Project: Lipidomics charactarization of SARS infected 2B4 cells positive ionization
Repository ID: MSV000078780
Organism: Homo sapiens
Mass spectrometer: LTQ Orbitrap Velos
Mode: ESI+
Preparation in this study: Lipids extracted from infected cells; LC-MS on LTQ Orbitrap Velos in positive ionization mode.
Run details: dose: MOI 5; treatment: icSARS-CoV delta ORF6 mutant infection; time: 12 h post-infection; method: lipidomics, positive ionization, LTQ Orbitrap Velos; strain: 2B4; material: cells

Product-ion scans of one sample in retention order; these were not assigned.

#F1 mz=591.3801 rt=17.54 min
239.1147	195
252.1577	104
283.0859	100
296.1737	529
334.1495	174
339.1995	96
383.2836	203
427.2857	559
440.3428	999
443.2709	99
457.3017	168
484.4047	121
485.3620	288
500.3653	170
515.3958	479
528.3654	231
573.4235	124
574.4130	633

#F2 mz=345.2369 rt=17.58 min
233.0548	327
245.0980	999
261.1447	119
289.1364	460
299.1930	65
301.2158	40
309.2134	49
313.1966	396
315.2144	160
317.1614	49
326.2509	56
327.1957	747
328.1617	56

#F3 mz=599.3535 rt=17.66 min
221.0556	160
313.2321	43
323.1232	52
347.2042	46
395.2116	92
437.2308	367
543.2819	999
544.3607	40
581.1895	121
582.3663	95

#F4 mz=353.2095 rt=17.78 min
227.0922	134
241.0935	92
269.0940	143
279.1462	44
283.1169	172
291.1604	49
295.0713	46
296.1782	49
297.1273	999
307.1819	58
309.3185	51
311.1964	57
315.2449	326
317.2308	94
325.1714	125
334.3041	49
335.2469	945
336.2740	588

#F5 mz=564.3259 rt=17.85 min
150.9794	125
209.0546	77
283.0452	93
291.2036	51
335.2548	49
421.1632	999
547.3386	250

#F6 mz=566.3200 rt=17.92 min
152.9580	115
209.0525	74
285.0403	95
291.1815	52
335.2011	47
422.1794	73
423.1440	999
549.2938	256

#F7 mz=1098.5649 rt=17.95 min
419.2618	128
569.3491	180
703.3947	999
853.3996	130
987.5010	965
1080.6970	41

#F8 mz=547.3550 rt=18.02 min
290.1748	80
339.2462	111
352.2085	99
366.2778	105
371.2786	74
378.2277	252
383.2406	297
396.2993	410
399.2472	120
413.2549	181
424.3133	156
427.2863	117
440.4482	92
441.3520	719
456.3329	79
471.3218	999
484.3250	318
530.3734	539

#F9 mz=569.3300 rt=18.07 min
134.9879	112
265.0849	65
285.1010	239
325.1243	227
327.1729	133
434.3627	40
435.3242	72
509.3718	279
551.3917	166
552.4080	999
569.3238	613

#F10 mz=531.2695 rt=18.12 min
119.0392	114
132.9755	103
235.0846	226
243.0429	103
279.0697	66
291.1745	51
307.0673	236
335.1956	48
373.1389	83
387.1702	332
388.1837	86
389.2867	999
390.2757	833
397.1568	167
411.1423	328
512.3007	116
513.3274	498
514.3265	160

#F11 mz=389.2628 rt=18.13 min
129.0862	206
315.2237	999
315.8556	55
319.2044	91
333.1780	86
343.2315	105

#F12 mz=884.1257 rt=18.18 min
339.9676	127
510.0808	999
528.0757	78
867.0253	112

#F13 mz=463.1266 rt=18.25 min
197.0353	236
363.1578	103
375.2623	93
381.2733	269
389.1690	699
390.2832	94
403.2871	108
407.2744	677
417.3777	423
419.1301	88
420.2925	213
421.1642	89
427.2605	350
431.2792	525
435.3966	483
444.4895	105
445.2921	999
446.2787	339

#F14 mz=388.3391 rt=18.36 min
128.9908	999
315.1899	132
371.1807	102

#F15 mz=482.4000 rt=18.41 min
283.1607	549
339.2763	41
341.2736	215
464.3855	76
465.3744	999

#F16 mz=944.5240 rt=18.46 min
493.5100	130
533.4139	121
549.3461	667
569.4058	129
617.3380	183
684.4483	157
700.3892	126
703.4402	528
793.5245	380
808.6722	125
815.5566	179
824.7381	231
833.5389	396
888.6234	116
908.5132	201
909.6424	302
926.5685	999
927.5368	795

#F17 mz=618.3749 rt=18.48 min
291.2371	129
335.2968	105
364.2553	89
382.3254	102
477.3870	101
492.3315	91
531.3351	169
545.4092	114
573.3973	152
574.4028	121
575.3994	214
582.4097	102
583.3966	195
588.4312	193
599.8030	142
600.4640	432
601.3908	999
609.3012	110

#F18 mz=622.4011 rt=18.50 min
150.9353	87
184.0345	999
283.0247	136
305.1873	110
349.2255	50
465.1756	425
604.4409	66
605.3856	191
622.4026	43

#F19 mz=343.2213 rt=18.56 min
223.1991	72
240.2605	60
261.2292	49
269.2304	72
283.2415	71
285.2567	59
286.2018	103
287.1465	444
297.1479	106
299.2769	60
301.1962	61
307.2297	221
311.1717	61
315.2320	847
324.2535	126
325.2090	999
326.2077	67
326.9979	116

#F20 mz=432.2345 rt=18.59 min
270.2446	245
317.2578	49
320.8767	91
322.8938	72
331.2152	41
344.0579	76
361.2776	169
362.2156	62
376.1773	105
386.3009	57
397.2301	44
400.1981	213
401.2792	84
402.2846	171
413.2569	94
414.2378	327
415.2043	999
416.0359	405

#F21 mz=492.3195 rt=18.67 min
403.1585	75
419.2808	107
435.2780	55
436.2100	270
456.3431	59
474.2747	223
475.3100	999
476.0388	76

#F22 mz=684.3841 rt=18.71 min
183.9827	143
419.2069	60
429.0446	121
573.3012	201
666.4634	145
667.3589	999

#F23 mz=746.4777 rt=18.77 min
183.9694	514
561.2734	64
599.3072	423
605.5530	685
617.3033	999
655.3619	526
673.2844	432
703.5817	51
711.4225	592
728.3415	167
729.4688	300

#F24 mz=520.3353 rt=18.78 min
150.9741	79
165.0542	57
195.0276	103
209.0699	48
283.0404	61
291.2004	74
335.2413	41
377.1413	999
502.4966	57
503.3149	294

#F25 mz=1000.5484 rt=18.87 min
265.1523	72
457.2848	65
475.2803	121
549.3082	999
549.9585	45
569.2792	146
741.3732	653
759.4059	634
793.4531	215
833.5402	541
965.4847	333

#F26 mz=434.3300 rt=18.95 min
333.2307	999
334.2159	577
363.2216	660
364.2306	399
403.3103	103
404.3088	165
415.3026	149
416.2961	251
417.2172	42

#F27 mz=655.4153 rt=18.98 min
184.0415	69
259.1428	153
581.3989	93
599.3663	229
637.4760	999
638.3101	77

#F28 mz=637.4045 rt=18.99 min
203.0508	91
259.1225	999
260.0822	47
581.3281	165

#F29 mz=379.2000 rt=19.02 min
195.0792	60
219.2286	52
323.1515	999
333.2570	64
343.2378	385
346.1727	186
347.1921	331
351.2203	156
360.2986	49
361.2571	407
362.1749	59
379.2013	731

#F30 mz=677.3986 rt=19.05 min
184.0066	82
617.4285	809
618.2958	41
659.3024	68
660.4438	999
